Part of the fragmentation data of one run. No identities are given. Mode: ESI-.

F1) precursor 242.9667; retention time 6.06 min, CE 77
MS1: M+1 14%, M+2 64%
strong (>30%): 59.014
medium (5-30%): 55.039 85.972

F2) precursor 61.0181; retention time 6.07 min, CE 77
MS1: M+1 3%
strong (>30%): 61.018

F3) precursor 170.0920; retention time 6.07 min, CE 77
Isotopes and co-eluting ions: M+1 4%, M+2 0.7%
strong (>30%): 72.009 153.065 170.092
medium (5-30%): 97.076 109.076

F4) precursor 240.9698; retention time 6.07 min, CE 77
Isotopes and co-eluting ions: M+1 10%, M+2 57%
strong (>30%): 59.014
medium (5-30%): 58.419 160.597 236.331

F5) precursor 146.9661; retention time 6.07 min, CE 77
strong (>30%): 61.988

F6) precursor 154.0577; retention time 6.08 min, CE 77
strong (>30%): 48.000

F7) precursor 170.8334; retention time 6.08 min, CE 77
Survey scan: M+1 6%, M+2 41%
strong (>30%): 170.834
medium (5-30%): 40.597 40.865 41.582 80.754 87.608 92.669 168.920

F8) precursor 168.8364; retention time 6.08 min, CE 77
strong (>30%): 168.837
medium (5-30%): 45.275 49.316 59.809 61.786 63.612 91.293 93.658 115.941

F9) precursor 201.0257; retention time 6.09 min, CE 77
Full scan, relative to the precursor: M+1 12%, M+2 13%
strong (>30%): 59.014
medium (5-30%): 157.036 201.026

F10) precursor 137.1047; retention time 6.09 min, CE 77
strong (>30%): 137.105
medium (5-30%): 93.035
weak (<5%): 46.972

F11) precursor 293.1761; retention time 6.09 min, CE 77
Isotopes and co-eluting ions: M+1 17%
strong (>30%): 220.147 221.155 236.105
medium (5-30%): 71.014 180.989 192.117

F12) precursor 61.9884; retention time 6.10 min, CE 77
strong (>30%): 61.988
medium (5-30%): 45.994

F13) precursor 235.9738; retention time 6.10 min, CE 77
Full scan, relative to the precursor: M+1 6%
strong (>30%): 59.014
medium (5-30%): 88.981 154.058 224.813

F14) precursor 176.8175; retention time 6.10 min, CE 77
strong (>30%): 78.919 176.817
medium (5-30%): 81.090

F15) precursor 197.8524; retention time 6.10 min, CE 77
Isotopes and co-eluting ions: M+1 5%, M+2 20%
strong (>30%): 61.988
weak (<5%): 94.985

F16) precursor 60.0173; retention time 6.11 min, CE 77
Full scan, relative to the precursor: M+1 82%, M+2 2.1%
strong (>30%): 60.017

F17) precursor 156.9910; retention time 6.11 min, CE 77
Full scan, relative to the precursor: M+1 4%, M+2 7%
strong (>30%): 59.014
medium (5-30%): 55.438 68.864 129.736 131.793

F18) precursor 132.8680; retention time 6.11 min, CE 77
strong (>30%): 132.868
medium (5-30%): 71.236
weak (<5%): 44.888 70.317 122.783

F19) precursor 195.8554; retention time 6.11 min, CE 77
strong (>30%): 61.988
medium (5-30%): 45.994

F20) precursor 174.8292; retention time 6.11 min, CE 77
strong (>30%): 174.828
medium (5-30%): 40.756 47.955 49.083 58.570 93.477

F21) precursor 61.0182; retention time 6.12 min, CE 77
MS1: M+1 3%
strong (>30%): 61.018

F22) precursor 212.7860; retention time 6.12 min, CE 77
strong (>30%): 78.919 212.786

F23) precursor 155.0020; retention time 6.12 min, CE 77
strong (>30%): 41.732 43.097 132.234 143.166

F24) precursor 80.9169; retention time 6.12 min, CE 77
strong (>30%): 80.917
weak (<5%): 41.981 42.071 52.263 67.219

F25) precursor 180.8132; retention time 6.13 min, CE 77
strong (>30%): 80.917 180.813
medium (5-30%): 78.919 83.025 109.098

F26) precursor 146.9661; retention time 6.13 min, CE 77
strong (>30%): 61.988
weak (<5%): 45.994

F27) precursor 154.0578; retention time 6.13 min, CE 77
strong (>30%): 48.000

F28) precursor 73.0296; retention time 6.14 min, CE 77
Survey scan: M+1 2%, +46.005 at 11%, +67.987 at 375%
strong (>30%): 73.030
medium (5-30%): 46.843

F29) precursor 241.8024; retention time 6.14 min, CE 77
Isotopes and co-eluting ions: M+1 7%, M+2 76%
strong (>30%): 61.988
weak (<5%): 241.801

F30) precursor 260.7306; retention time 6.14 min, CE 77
strong (>30%): 78.919 80.917 260.731

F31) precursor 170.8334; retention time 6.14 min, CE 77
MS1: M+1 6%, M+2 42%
strong (>30%): 170.834
weak (<5%): 47.921 122.957

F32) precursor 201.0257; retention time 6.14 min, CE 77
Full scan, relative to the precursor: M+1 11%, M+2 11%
strong (>30%): 59.014
medium (5-30%): 157.036
weak (<5%): 201.026

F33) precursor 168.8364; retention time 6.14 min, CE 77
strong (>30%): 168.837
weak (<5%): 57.460 83.648 139.617

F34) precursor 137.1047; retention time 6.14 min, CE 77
strong (>30%): 137.105
weak (<5%): 93.035 115.076

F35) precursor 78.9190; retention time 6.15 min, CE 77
strong (>30%): 78.919
weak (<5%): 42.110 45.888 47.333 48.420 50.671 62.652

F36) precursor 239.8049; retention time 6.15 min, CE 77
strong (>30%): 61.988
medium (5-30%): 239.805
weak (<5%): 103.591

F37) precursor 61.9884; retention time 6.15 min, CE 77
strong (>30%): 61.988
medium (5-30%): 45.994

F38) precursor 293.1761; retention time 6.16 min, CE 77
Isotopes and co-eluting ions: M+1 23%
strong (>30%): 220.147 221.155 236.105
medium (5-30%): 50.182 219.649 269.446

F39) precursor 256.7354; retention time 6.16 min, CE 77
strong (>30%): 78.919 256.735

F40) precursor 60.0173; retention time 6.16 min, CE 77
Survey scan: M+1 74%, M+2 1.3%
strong (>30%): 60.017

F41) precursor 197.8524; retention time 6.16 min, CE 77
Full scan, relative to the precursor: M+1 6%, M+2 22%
strong (>30%): 61.988

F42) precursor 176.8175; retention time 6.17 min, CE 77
strong (>30%): 78.919 176.817
medium (5-30%): 43.817 47.570 48.468 111.609 118.316 118.327 128.344

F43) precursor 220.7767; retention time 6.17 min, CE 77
strong (>30%): 78.919 80.917

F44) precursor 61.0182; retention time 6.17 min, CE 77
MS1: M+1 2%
strong (>30%): 61.018

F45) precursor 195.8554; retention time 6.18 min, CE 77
strong (>30%): 61.988

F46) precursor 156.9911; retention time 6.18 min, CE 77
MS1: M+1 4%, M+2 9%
strong (>30%): 59.014
medium (5-30%): 40.690 44.354 55.802 56.090 82.185 91.171

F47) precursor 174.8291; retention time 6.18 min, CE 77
strong (>30%): 174.829
medium (5-30%): 54.305 89.159 94.780 102.752 119.716 167.214

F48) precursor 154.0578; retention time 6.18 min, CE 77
strong (>30%): 48.000
medium (5-30%): 154.058

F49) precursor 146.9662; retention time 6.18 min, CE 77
strong (>30%): 61.988
weak (<5%): 45.993

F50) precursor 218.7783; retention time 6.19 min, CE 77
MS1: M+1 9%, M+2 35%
strong (>30%): 78.919 80.917 218.779

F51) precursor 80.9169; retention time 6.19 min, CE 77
strong (>30%): 80.917
weak (<5%): 43.596 51.540

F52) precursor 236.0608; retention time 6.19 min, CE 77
strong (>30%): 59.014 154.058
medium (5-30%): 105.052 168.203 173.872 177.072

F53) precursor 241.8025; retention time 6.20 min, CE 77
strong (>30%): 61.988
weak (<5%): 96.934

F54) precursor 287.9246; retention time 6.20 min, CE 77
strong (>30%): 61.989 154.058 251.948
medium (5-30%): 60.078 287.927

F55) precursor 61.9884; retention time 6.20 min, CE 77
strong (>30%): 61.988
medium (5-30%): 45.994

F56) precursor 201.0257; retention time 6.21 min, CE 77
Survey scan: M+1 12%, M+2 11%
strong (>30%): 59.014
medium (5-30%): 157.036 201.027

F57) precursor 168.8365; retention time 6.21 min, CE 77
strong (>30%): 168.836
weak (<5%): 43.948 95.004 164.075

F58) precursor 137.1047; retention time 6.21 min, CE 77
strong (>30%): 137.105
weak (<5%): 94.981

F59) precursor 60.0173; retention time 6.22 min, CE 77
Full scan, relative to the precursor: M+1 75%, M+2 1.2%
strong (>30%): 60.017

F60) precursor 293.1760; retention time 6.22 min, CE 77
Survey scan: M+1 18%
strong (>30%): 220.146 221.155 236.105
medium (5-30%): 192.115
weak (<5%): 126.827 225.750 258.915

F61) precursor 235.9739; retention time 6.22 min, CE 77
strong (>30%): 59.014 154.058
medium (5-30%): 111.947 162.971

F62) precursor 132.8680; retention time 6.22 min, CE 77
strong (>30%): 132.868
weak (<5%): 42.982 105.428 105.910

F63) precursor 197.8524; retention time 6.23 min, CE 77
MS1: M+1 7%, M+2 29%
strong (>30%): 61.988

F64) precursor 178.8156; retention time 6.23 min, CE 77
strong (>30%): 80.917 178.815
medium (5-30%): 54.927 78.919

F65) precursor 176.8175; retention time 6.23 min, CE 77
strong (>30%): 78.919 176.819
medium (5-30%): 65.764 76.770 80.116

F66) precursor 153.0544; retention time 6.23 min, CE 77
strong (>30%): 48.000
medium (5-30%): 46.996

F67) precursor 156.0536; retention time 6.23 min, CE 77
strong (>30%): 49.995
medium (5-30%): 48.000
weak (<5%): 86.088

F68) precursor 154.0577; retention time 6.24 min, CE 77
strong (>30%): 48.000
medium (5-30%): 154.058

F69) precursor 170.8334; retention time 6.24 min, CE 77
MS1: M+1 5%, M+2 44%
strong (>30%): 170.833
weak (<5%): 44.002 114.116 120.977 166.799

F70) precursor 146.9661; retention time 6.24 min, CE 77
strong (>30%): 61.988

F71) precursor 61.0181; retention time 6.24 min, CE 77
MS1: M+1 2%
strong (>30%): 61.018

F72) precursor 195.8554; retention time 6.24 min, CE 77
strong (>30%): 61.988

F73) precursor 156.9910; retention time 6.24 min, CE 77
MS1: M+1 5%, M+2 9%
strong (>30%): 59.014
medium (5-30%): 46.053 69.014 79.014

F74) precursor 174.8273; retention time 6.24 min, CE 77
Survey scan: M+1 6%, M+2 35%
strong (>30%): 174.829
medium (5-30%): 114.308
weak (<5%): 42.444 47.685 59.412 125.754 155.531 167.492

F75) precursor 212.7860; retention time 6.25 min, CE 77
strong (>30%): 78.919 212.786
medium (5-30%): 112.782 160.561 203.418

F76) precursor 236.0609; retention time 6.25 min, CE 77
strong (>30%): 59.014 154.058
medium (5-30%): 125.050 203.784

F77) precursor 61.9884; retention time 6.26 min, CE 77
strong (>30%): 61.988
medium (5-30%): 45.994

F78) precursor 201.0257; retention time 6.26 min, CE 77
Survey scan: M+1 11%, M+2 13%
strong (>30%): 59.014
medium (5-30%): 157.036
weak (<5%): 201.026

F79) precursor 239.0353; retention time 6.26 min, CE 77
strong (>30%): 61.988
medium (5-30%): 84.366 96.428 205.124
weak (<5%): 53.144 63.172 158.036 180.521

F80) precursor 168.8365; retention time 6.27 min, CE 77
strong (>30%): 168.837
weak (<5%): 62.076 133.845 145.870

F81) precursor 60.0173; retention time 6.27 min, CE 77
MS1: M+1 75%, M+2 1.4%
strong (>30%): 60.017

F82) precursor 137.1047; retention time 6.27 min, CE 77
strong (>30%): 137.105
weak (<5%): 94.981

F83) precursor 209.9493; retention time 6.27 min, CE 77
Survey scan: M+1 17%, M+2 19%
strong (>30%): 61.988
medium (5-30%): 57.924 71.785 139.272 186.347 209.948

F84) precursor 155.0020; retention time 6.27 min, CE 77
strong (>30%): 48.999
medium (5-30%): 47.999 49.995 52.977 76.008 152.130

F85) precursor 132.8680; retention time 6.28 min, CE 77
strong (>30%): 132.868
weak (<5%): 40.932 64.885 129.091

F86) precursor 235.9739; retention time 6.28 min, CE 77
strong (>30%): 59.014 154.058
medium (5-30%): 83.983

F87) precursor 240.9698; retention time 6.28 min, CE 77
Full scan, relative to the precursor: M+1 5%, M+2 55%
strong (>30%): 59.014
medium (5-30%): 57.558 61.989 65.287

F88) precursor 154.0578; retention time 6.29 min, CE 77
strong (>30%): 48.000
medium (5-30%): 154.058

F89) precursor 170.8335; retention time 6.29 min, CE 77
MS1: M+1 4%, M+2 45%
strong (>30%): 170.834
weak (<5%): 73.083 87.152 107.826 139.636

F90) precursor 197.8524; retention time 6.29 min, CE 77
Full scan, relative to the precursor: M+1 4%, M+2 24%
strong (>30%): 61.989
weak (<5%): 45.994

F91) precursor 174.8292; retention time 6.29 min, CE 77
strong (>30%): 174.829
medium (5-30%): 115.997
weak (<5%): 42.566 60.310 124.501

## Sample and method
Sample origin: Escherichia coli
Acquired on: Thermo Orbitrap Exploris 240
Time: 0 h
Strain: clinical isolate
Dose: 4x MIC
Material: bacterial cell pellet
Project: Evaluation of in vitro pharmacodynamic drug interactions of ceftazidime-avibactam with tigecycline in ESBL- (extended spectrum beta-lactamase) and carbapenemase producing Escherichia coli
